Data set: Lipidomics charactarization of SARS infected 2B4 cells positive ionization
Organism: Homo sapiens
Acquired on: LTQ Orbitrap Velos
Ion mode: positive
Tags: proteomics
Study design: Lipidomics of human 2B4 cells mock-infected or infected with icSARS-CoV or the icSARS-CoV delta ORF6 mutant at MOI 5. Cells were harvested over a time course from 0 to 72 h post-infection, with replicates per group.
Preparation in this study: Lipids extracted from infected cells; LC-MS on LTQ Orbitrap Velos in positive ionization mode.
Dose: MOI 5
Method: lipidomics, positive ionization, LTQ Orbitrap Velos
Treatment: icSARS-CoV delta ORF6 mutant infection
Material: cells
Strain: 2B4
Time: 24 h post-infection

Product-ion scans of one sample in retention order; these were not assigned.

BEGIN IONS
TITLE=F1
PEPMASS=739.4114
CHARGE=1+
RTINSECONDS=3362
265.203 7
303.216 3
339.990 16
347.353 27
365.339 100
378.273 7
379.267 6
475.319 4
598.608 3
603.567 8
614.611 6
615.681 3
679.554 3
680.572 3
683.640 4
720.661 3
721.789 14
722.438 33
END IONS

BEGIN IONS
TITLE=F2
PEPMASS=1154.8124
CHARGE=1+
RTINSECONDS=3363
650.728 19
668.705 100
830.796 11
992.833 21
1092.104 2
1136.653 5
END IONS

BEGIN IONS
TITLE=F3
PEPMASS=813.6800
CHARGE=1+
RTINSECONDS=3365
184.005 100
184.890 3
627.568 3
628.568 28
629.613 5
630.651 2
650.722 2
651.701 10
672.649 2
752.646 7
753.641 91
754.644 48
795.696 23
END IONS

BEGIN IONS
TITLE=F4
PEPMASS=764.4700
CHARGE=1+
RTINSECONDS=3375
111.119 2
146.981 4
184.073 100
185.077 23
186.078 13
198.087 2
237.960 2
296.315 2
621.608 2
640.603 12
END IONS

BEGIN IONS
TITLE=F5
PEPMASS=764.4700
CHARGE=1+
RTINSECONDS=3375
184.011 91
185.011 23
186.019 12
322.008 23
323.042 6
378.340 6
387.316 4
389.456 13
390.408 42
407.442 31
408.432 100
579.575 6
623.564 22
640.647 40
705.446 5
745.971 3
746.877 12
747.524 31
END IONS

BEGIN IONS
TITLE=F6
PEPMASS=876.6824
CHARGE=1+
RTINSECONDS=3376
183.999 100
311.344 4
526.418 6
566.598 3
575.633 3
577.567 44
579.652 3
603.543 16
605.774 3
691.811 12
693.687 3
735.673 30
740.659 4
794.721 5
808.773 5
817.636 10
858.901 3
859.876 7
END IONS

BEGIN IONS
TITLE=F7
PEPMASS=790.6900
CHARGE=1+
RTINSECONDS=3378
184.048 100
185.017 14
605.604 50
649.571 5
731.569 2
772.761 7
END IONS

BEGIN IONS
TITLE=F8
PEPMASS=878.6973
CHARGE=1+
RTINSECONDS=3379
184.027 100
184.995 4
577.629 10
578.568 3
579.527 9
592.528 4
605.603 8
695.590 3
737.783 7
742.616 3
747.662 4
761.709 4
791.616 2
796.656 5
810.752 7
819.661 7
END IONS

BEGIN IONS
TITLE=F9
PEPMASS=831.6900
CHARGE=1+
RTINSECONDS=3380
184.014 100
184.948 8
668.657 3
669.714 16
705.595 3
771.477 2
772.594 5
773.626 5
787.652 5
788.625 7
813.750 36
END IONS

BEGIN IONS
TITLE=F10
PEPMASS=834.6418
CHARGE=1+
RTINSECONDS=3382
91.054 3
93.070 4
95.086 4
105.070 3
107.086 3
119.086 6
121.101 3
129.055 4
131.085 3
133.101 5
184.073 100
185.077 7
186.078 3
203.179 6
361.273 23
376.393 11
474.371 17
747.492 3
END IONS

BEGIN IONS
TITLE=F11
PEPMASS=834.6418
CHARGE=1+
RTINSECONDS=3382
184.020 6
361.261 15
449.365 2
474.376 100
475.030 5
693.664 4
816.702 11
END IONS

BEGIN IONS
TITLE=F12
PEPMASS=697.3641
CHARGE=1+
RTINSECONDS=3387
305.329 16
311.287 32
312.302 7
323.288 92
339.993 17
411.478 5
573.568 16
599.528 11
641.472 25
678.666 8
680.139 100
688.910 2
END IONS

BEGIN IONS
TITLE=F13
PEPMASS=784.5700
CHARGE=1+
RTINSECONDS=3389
184.000 38
339.259 18
364.234 13
367.368 2
390.258 80
392.285 11
393.331 5
395.332 27
418.310 9
421.350 9
446.332 100
474.378 18
600.555 6
601.529 4
643.653 14
724.544 28
725.553 27
766.628 29
END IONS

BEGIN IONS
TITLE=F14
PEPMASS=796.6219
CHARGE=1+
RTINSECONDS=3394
184.028 100
184.949 5
392.309 7
459.229 4
523.486 16
537.523 7
551.559 8
613.561 5
616.658 21
634.665 10
655.619 62
671.658 5
736.602 7
737.604 87
738.668 3
753.574 9
778.770 4
779.743 4
END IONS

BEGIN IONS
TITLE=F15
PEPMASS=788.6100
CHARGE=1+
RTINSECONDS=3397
184.045 100
184.994 5
603.570 13
647.648 27
END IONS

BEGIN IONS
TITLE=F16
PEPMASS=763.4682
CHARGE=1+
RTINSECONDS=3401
184.003 87
184.998 19
186.022 8
321.998 22
389.359 42
407.367 100
578.528 13
745.486 5
746.503 23
END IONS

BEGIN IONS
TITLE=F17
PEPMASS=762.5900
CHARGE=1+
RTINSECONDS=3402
184.025 100
185.033 21
186.027 7
577.561 21
621.755 6
END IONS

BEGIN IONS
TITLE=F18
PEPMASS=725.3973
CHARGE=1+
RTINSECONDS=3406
333.337 22
339.953 20
351.314 100
361.265 15
362.267 17
364.243 52
365.248 40
600.628 4
601.579 5
613.471 3
627.645 5
666.516 26
669.533 32
681.501 6
682.616 6
706.719 4
707.643 28
708.406 47
END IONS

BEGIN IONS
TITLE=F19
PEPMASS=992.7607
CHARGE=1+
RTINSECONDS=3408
309.349 5
635.742 2
650.750 10
668.724 100
670.390 3
691.736 3
812.798 3
829.857 3
830.748 35
856.578 9
901.799 2
910.663 2
932.729 2
974.821 11
975.840 5
END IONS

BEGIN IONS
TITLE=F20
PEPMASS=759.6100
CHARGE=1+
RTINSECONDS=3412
184.073 100
185.077 12
192.846 3
225.738 3
247.855 3
261.159 3
319.067 3
330.872 3
339.289 25
340.293 23
367.321 8
368.323 13
395.354 7
396.355 10
630.158 4
674.629 4
END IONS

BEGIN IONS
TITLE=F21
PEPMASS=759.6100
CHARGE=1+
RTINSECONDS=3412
184.060 39
339.252 17
340.383 16
364.262 33
365.278 30
367.347 15
368.314 21
390.406 6
392.309 53
393.312 40
395.435 9
396.465 15
420.344 82
421.346 100
446.339 3
605.794 4
618.743 3
741.655 41
END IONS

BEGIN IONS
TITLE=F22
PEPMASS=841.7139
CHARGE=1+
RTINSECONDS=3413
183.990 100
656.624 7
700.677 3
717.654 7
718.748 2
781.664 3
782.636 3
823.767 30
END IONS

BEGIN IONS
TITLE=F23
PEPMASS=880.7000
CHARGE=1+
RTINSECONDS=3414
184.009 100
185.011 25
186.074 7
579.653 7
593.596 4
594.569 3
607.693 4
739.696 7
793.603 4
812.680 2
821.684 8
862.873 4
863.568 19
END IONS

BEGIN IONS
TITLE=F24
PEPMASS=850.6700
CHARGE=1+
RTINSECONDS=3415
146.982 1
184.073 23
484.322 1
667.600 1
791.591 1
850.674 100
END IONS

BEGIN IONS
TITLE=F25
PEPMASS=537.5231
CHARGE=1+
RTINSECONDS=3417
99.076 6
113.082 7
127.048 10
141.139 11
155.128 18
169.132 16
183.174 9
225.184 30
239.264 16
257.251 6
263.251 19
281.227 100
282.038 10
297.248 21
504.022 16
518.807 6
520.035 72
521.068 14
END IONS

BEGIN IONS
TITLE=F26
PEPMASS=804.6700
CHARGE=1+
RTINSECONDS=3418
184.020 100
185.001 21
186.035 6
420.341 5
605.611 7
663.649 2
680.688 10
745.546 4
786.723 2
END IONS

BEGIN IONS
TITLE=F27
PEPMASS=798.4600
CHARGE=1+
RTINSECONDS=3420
184.028 63
184.984 6
423.456 24
424.434 80
425.041 3
459.289 12
460.293 4
613.579 3
617.652 4
636.697 6
656.629 3
657.650 11
738.627 23
739.572 24
755.657 5
779.680 6
780.745 15
781.497 100
END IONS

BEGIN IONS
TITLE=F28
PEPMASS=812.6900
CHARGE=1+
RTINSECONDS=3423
121.101 3
184.073 88
185.077 5
207.998 7
252.268 19
253.272 17
254.276 3
264.268 99
265.272 100
266.275 24
282.279 8
283.282 8
385.386 3
620.625 3
631.621 6
632.626 16
634.641 6
650.635 4
END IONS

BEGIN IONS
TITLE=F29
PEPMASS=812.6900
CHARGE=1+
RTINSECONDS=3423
184.000 4
264.227 5
265.218 4
619.671 6
620.673 6
627.588 7
630.691 21
631.685 86
632.664 100
633.675 11
634.689 10
648.661 9
649.680 40
650.684 44
752.605 3
753.611 4
END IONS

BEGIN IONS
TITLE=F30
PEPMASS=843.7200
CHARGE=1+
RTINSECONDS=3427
184.008 100
184.997 22
185.987 5
505.224 4
718.610 3
783.640 3
784.691 3
824.766 21
825.782 26
END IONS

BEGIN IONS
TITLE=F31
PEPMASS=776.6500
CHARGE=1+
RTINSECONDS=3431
184.012 100
184.996 10
186.054 3
385.263 13
387.271 3
390.234 6
392.278 33
577.542 3
591.563 8
635.606 5
733.576 2
758.607 6
END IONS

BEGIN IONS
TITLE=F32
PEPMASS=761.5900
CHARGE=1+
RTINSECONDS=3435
184.038 100
185.052 16
620.658 13
END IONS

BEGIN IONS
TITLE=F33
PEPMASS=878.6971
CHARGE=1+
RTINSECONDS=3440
184.035 100
577.618 4
579.578 4
592.483 5
605.599 3
736.396 2
737.689 19
819.693 3
END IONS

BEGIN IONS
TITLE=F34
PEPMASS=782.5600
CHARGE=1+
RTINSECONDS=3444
183.986 30
391.286 2
392.277 6
420.323 7
509.496 4
523.466 3
537.489 3
599.534 19
602.611 3
627.597 2
641.578 13
722.676 2
723.523 100
724.532 2
738.701 3
739.595 7
764.621 3
END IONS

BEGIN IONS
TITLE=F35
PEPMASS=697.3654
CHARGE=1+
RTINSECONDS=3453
221.224 4
310.305 3
311.310 45
312.218 18
323.365 81
339.978 23
411.389 21
547.088 4
551.565 4
573.611 30
599.608 19
638.563 9
640.681 3
641.632 33
660.696 3
678.725 74
679.725 100
680.407 80
END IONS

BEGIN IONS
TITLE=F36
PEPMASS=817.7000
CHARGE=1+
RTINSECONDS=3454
184.019 100
185.023 22
185.996 6
632.621 4
693.683 4
758.584 5
798.784 9
799.761 22
817.699 3
END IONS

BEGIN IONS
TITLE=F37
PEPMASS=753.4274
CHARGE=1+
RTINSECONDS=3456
339.993 18
361.379 32
379.390 100
736.331 35
END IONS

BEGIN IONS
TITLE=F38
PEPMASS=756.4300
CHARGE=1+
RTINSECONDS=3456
183.998 6
339.971 7
341.967 18
342.931 3
361.389 10
362.356 28
363.426 13
364.403 15
379.387 34
380.397 100
381.455 32
382.473 27
390.314 4
392.435 4
418.406 4
615.727 4
697.628 15
739.291 65
END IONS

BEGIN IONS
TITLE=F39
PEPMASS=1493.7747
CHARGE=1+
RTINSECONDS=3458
591.407 11
705.586 11
706.812 24
732.640 78
733.649 23
734.745 24
746.754 20
747.717 29
748.931 51
749.804 15
760.649 100
761.673 46
762.644 24
801.731 18
804.864 11
943.910 14
1127.292 12
1191.854 12
END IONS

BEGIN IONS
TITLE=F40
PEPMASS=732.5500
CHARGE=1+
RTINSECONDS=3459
184.029 100
313.254 3
341.282 17
364.248 13
369.319 4
392.281 70
393.292 6
394.279 3
420.320 17
591.573 15
714.585 18
END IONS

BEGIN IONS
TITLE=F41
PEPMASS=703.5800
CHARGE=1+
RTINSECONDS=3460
184.007 100
339.250 5
340.272 7
364.236 23
365.236 20
685.597 22
END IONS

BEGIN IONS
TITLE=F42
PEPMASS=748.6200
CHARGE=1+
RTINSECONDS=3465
184.020 100
184.962 7
364.256 34
385.277 13
390.306 3
563.619 3
606.625 2
607.591 18
705.533 2
730.585 6
END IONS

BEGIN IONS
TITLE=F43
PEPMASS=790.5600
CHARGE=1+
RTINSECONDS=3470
184.034 55
185.022 8
605.595 100
606.291 4
649.567 10
731.594 4
747.545 3
END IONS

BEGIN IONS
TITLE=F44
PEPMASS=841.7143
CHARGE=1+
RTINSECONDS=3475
184.029 100
656.617 10
700.710 2
717.646 3
759.410 3
780.729 4
781.701 28
782.665 11
823.790 31
841.717 3
END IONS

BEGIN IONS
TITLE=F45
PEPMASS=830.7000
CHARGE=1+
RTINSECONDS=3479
184.027 16
184.992 3
668.682 100
669.362 4
689.679 14
771.563 3
END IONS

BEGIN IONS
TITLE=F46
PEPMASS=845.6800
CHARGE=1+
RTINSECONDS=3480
184.014 100
185.008 12
506.305 4
507.333 2
660.696 6
785.674 5
786.604 7
826.856 3
827.746 5
837.372 2
END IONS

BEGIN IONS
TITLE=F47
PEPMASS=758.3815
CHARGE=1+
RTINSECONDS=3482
184.049 100
339.278 10
364.260 21
367.308 16
390.355 3
392.301 47
395.403 7
420.344 51
503.007 2
617.682 3
698.576 5
699.532 2
740.677 19
END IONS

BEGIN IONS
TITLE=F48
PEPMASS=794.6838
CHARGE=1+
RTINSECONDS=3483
125.000 2
184.073 55
252.268 12
264.268 100
282.279 11
368.388 2
END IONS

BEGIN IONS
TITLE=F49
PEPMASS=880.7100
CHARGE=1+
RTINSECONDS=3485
183.998 100
184.995 5
186.030 2
579.619 7
592.490 4
607.570 4
697.751 3
738.676 2
739.717 22
749.790 2
793.593 3
798.663 3
821.621 7
862.664 6
863.655 5
END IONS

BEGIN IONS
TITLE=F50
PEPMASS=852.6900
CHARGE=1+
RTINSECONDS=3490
95.086 3
119.085 2
125.000 4
184.073 100
425.398 6
486.339 2
852.689 82
END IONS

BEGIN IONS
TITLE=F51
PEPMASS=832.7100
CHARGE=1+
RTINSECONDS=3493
184.047 6
266.980 5
281.019 12
341.006 2
355.072 45
356.060 7
429.114 6
503.139 7
577.096 2
668.734 11
669.762 32
670.706 100
671.361 6
773.586 3
814.939 5
END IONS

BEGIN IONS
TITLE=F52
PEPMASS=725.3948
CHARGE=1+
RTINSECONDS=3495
311.270 4
339.951 23
351.337 97
361.259 28
362.275 30
364.237 100
365.262 81
584.616 3
601.572 11
627.597 9
666.537 56
669.659 5
681.683 6
682.594 8
706.753 5
707.660 46
708.413 36
END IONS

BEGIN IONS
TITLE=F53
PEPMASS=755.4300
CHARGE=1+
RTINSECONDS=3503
340.147 16
341.121 10
342.140 16
362.379 17
363.420 22
379.385 100
380.375 79
381.462 89
392.332 14
393.459 12
614.684 32
695.607 14
696.605 20
711.654 7
712.639 7
736.574 12
737.804 26
738.497 62
END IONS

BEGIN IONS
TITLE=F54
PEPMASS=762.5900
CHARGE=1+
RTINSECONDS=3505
184.030 100
185.023 19
186.040 7
577.527 10
END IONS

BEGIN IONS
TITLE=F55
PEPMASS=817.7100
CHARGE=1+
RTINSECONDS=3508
184.017 100
184.998 24
186.004 7
798.717 9
799.763 26
END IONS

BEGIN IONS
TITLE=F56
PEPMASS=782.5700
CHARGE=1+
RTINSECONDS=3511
183.995 31
392.276 4
420.333 3
509.467 5
523.577 4
537.498 4
599.510 20
602.716 2
641.616 9
722.575 2
723.530 100
724.595 2
764.668 2
END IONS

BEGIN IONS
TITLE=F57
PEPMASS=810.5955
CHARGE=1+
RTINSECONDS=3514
184.018 35
264.218 5
363.287 3
420.323 8
448.348 15
535.499 4
537.519 11
551.534 6
618.633 6
625.549 5
627.583 6
630.666 100
632.669 11
648.694 44
669.655 8
750.592 9
751.579 32
792.717 6
END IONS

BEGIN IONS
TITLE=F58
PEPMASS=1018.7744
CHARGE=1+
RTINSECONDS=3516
407.265 10
408.373 13
410.300 12
618.011 10
627.708 14
658.670 11
676.814 32
882.589 34
923.265 10
933.642 37
958.844 25
960.167 23
983.442 24
991.239 19
1000.634 100
1001.392 18
1002.112 22
1013.604 18
END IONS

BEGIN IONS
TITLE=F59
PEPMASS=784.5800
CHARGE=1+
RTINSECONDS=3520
184.024 100
184.977 6
390.264 16
392.307 25
393.399 13
395.359 5
420.370 4
446.369 14
448.358 8
474.472 3
511.455 3
599.541 5
600.514 4
601.567 10
643.614 11
724.601 16
725.550 63
766.689 11
END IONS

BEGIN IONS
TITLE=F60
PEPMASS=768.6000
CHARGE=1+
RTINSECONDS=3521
184.005 31
495.455 3
523.506 3
627.563 100
628.295 4
709.554 20
725.621 3
END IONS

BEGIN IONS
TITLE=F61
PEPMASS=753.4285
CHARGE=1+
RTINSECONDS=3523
339.996 17
361.364 39
362.223 3
364.346 2
379.385 100
392.311 16
393.298 14
734.604 3
735.755 11
736.449 31
END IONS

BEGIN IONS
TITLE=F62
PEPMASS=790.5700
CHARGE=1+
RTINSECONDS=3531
184.000 41
185.005 7
605.584 100
649.586 11
731.549 4
747.530 2
772.312 2
END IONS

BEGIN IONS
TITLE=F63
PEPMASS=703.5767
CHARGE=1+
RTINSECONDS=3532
184.033 100
184.811 3
339.307 4
340.285 6
364.247 20
365.269 17
497.363 6
685.618 24
END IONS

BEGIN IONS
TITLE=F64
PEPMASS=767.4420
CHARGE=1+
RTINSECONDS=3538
184.001 45
185.011 4
339.985 16
375.365 39
393.383 100
620.764 4
625.580 5
626.567 49
627.613 4
642.677 10
643.661 8
707.537 31
708.543 23
711.662 4
723.623 5
724.579 4
749.839 14
750.492 25
END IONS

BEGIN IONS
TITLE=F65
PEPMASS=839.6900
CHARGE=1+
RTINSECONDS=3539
146.982 25
184.073 12
634.650 7
655.618 8
656.631 100
779.610 2
780.624 44
839.701 6
END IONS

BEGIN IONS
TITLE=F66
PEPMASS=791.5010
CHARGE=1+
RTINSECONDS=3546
184.012 65
185.065 5
321.999 19
323.006 5
417.446 18
418.456 53
435.421 36
436.448 100
521.476 10
605.601 4
606.590 9
607.592 42
651.564 67
668.678 5
732.552 6
733.525 10
774.627 11
775.520 24
END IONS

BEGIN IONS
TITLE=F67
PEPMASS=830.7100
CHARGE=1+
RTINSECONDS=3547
184.016 31
185.020 5
668.707 100
688.716 3
689.694 28
771.560 5
812.736 6
END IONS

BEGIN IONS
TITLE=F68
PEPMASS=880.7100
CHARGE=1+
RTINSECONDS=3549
184.021 100
185.033 7
286.933 2
551.541 3
579.556 10
592.574 5
606.524 4
607.598 10
617.599 2
621.594 8
697.814 3
739.779 35
793.609 4
798.685 3
821.717 14
822.742 2
862.744 4
863.672 6
END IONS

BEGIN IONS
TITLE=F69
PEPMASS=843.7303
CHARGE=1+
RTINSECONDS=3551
184.024 100
185.036 3
505.206 3
702.707 9
782.724 4
783.684 22
784.655 5
825.005 2
825.798 14
END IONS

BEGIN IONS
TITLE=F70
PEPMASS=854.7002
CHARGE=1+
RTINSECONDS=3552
184.017 84
184.924 4
655.688 3
711.763 3
712.712 8
713.687 100
794.652 11
795.645 11
796.630 12
836.625 2
END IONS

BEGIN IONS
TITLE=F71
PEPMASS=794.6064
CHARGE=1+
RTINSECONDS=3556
184.027 100
184.875 5
264.241 13
418.452 6
436.467 14
495.470 7
521.488 11
523.521 25
535.525 6
549.617 9
551.622 5
614.706 27
616.788 4
632.706 9
653.610 65
735.590 27
776.673 5
777.557 7
END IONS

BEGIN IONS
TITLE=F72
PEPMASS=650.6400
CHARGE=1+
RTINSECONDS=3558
266.277 11
384.412 5
619.713 4
620.710 4
631.753 22
632.695 100
633.800 3
END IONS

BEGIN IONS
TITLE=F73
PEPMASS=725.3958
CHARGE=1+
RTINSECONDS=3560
333.337 20
339.969 15
351.332 81
361.254 26
362.251 30
364.248 100
365.270 86
600.652 4
601.656 8
627.543 11
666.528 63
669.615 8
681.573 7
682.547 8
706.865 6
707.646 38
708.426 39
END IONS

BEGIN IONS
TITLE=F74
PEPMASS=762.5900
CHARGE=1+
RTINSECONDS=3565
184.028 100
185.003 23
186.034 10
577.556 35
621.629 3
END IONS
